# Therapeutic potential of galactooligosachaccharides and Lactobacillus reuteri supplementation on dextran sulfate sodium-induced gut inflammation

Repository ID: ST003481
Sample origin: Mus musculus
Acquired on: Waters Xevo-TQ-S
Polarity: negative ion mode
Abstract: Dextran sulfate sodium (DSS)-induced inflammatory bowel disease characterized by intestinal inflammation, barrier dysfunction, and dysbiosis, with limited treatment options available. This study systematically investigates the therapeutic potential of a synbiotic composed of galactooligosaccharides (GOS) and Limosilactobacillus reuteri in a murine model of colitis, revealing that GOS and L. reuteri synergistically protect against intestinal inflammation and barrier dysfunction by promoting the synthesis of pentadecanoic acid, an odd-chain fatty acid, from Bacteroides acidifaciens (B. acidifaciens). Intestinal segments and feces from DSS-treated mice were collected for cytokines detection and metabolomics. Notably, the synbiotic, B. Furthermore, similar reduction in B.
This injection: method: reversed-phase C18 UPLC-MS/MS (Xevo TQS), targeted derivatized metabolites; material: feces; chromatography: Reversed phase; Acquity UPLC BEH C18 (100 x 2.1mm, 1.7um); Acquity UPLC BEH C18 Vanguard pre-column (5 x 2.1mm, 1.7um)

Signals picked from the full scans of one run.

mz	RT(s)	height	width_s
530.100	647	2.4e5	1
526.100	647	3.6e4	3
318.130	647	3.1e3	2
306.120	648	8.5e3	3
530.100	649	3.3e5	2
530.100	650	4.1e5	1
318.130	650	1.2e4	1
526.100	654	1.0e4	1
530.100	654	2.9e5	2
306.120	654	1.9e4	3
318.130	655	1.3e4	2
530.100	657	1.6e7	2
526.100	657	6.4e4	2
318.130	658	1.1e4	1
308.120	659	1.1e6	3
306.120	659	3.2e5	2
530.100	661	3.1e5	1
318.130	662	2.8e3	2
526.100	663	3.0e5	2
530.100	665	2.1e5	1
530.100	667	8.7e5	1
530.100	668	1.0e6	3
526.100	668	3.3e7	2
306.120	669	2.1e2	2
318.130	671	7.4e3	2
530.100	671	2.2e5	1
530.100	673	2.0e5	1
318.130	676	1.3e4	2
